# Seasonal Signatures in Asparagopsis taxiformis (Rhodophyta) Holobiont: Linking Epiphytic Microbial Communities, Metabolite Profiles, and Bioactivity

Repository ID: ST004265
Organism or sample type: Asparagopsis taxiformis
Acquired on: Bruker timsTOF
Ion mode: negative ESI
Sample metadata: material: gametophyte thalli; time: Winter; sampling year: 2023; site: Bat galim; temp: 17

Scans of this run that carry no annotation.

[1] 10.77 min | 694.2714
masses = { 126.9045 };
heights = { 100 };

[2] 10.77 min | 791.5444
masses = { 126.9052,255.2331,281.2457,491.3336,791.5447 };
heights = { 18,18,9,9,100 };

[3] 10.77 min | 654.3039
masses = { 108.9449,112.9860,118.9927,162.9831,312.2528,312.2906,313.2950,534.3065 };
heights = { 5,8,49,100,5,45,12,7 };

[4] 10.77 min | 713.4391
masses = { 126.9044,237.0349,308.0392,311.0708,331.0883,363.1178,667.5249,713.4379 };
heights = { 13,4,4,6,6,8,5,100 };

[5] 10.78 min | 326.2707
masses = { 326.3036 };
heights = { 100 };

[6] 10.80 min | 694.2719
masses = { 126.9058,634.4846 };
heights = { 100,66 };

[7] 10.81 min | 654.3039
masses = { 112.9869,118.9925,135.0076,162.9830,163.9849,312.2915,313.2959 };
heights = { 12,46,7,100,6,43,11 };

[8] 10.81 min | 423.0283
masses = { 423.4223 };
heights = { 100 };

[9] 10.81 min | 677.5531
masses = { 126.9054 };
heights = { 100 };

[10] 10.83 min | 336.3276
masses = { 336.3283 };
heights = { 100 };

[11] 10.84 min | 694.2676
masses = { 693.4194 };
heights = { 100 };

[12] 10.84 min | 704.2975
masses = { 126.9058,227.2073,312.2926,313.2973,641.5682,642.5747,643.5737,644.5593 };
heights = { 10,7,55,13,22,100,32,7 };

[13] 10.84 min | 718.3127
masses = { 312.2918,313.2954 };
heights = { 100,24 };

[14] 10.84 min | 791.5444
masses = { 126.9063,255.2345,791.5463 };
heights = { 24,7,100 };

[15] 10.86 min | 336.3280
masses = { 336.3294 };
heights = { 100 };

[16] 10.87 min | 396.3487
masses = { 336.3294 };
heights = { 100 };

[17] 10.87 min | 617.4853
masses = { 126.9055,363.1852,364.1873,365.1867,531.3743,532.3765,533.3758,601.4501,602.4532,603.4533,617.4780 };
heights = { 17,64,25,18,100,23,20,74,43,14,36 };

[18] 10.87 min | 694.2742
masses = { 126.9075,131.0179,142.0943 };
heights = { 100,87,79 };

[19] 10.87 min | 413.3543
masses = { 413.3534 };
heights = { 100 };

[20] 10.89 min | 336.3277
masses = { 334.7275,336.3287 };
heights = { 4,100 };

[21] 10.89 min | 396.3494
masses = { 336.3289 };
heights = { 100 };

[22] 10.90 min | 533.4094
masses = { 473.3856,474.3889,475.3893 };
heights = { 100,33,6 };

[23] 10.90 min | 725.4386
masses = { 126.9065,183.1036,253.2196,254.2179,663.6091,680.6246,681.6198,695.3892,725.4412 };
heights = { 11,11,10,12,10,52,12,16,100 };

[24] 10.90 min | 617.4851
masses = { 126.9039,363.1852,364.1878,530.8571,531.3732,532.3761,533.3804,601.4536,602.4527,603.4420,617.4824 };
heights = { 14,86,10,7,100,25,8,83,43,10,26 };

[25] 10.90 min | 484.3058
masses = { 405.2672 };
heights = { 100 };

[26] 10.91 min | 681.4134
masses = { 126.9058,283.0723,312.2866,610.4061,646.3937,681.4159 };
heights = { 21,14,15,16,12,100 };

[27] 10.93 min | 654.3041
masses = { 118.9924,126.9040,145.0269,162.9833,168.9894,171.0094,189.0190,312.2923,313.2955,314.2990,484.3037,485.3093 };
heights = { 5,7,4,6,6,5,24,100,15,7,25,7 };

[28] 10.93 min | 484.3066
masses = { 126.9070 };
heights = { 100 };

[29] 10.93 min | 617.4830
masses = { 363.1851,364.1858,531.3759,532.3779,533.3745,601.4505,602.4552,603.4550,617.4799 };
heights = { 86,36,100,48,15,93,67,18,46 };

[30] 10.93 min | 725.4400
masses = { 126.9059,253.2174,680.6204,681.6257,695.3862,725.4376 };
heights = { 32,25,100,32,27,91 };

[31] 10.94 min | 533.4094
masses = { 473.3856,474.3890,475.3850 };
heights = { 100,36,6 };

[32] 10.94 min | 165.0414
masses = { 149.0088 };
heights = { 100 };

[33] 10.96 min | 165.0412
masses = { 149.0089 };
heights = { 100 };

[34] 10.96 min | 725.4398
masses = { 126.9053,223.1706,534.3424,678.6028,679.6071,680.5782,680.6230,681.6207,681.6375,693.4210,725.4396 };
heights = { 38,13,17,15,18,22,100,13,20,25,76 };

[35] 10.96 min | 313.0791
masses = { 222.0668,264.2726 };
heights = { 100,88 };

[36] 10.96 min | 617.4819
masses = { 363.1856,364.1866,365.1931,531.3734,532.3755,601.4511,602.4576,603.4603,617.4786 };
heights = { 79,40,9,89,34,100,35,22,29 };

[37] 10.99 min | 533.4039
masses = { 473.3855,474.3870,475.3858 };
heights = { 100,30,5 };

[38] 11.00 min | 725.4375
masses = { 227.2059,677.4337,677.4702,680.6216,680.6942,681.6210,723.4164,725.4397 };
heights = { 12,11,12,100,11,33,19,71 };

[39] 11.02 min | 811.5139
masses = { 126.9053,255.2336,313.1889,811.5175 };
heights = { 100,49,15,63 };

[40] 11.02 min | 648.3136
masses = { 112.9843,126.9043 };
heights = { 100,49 };
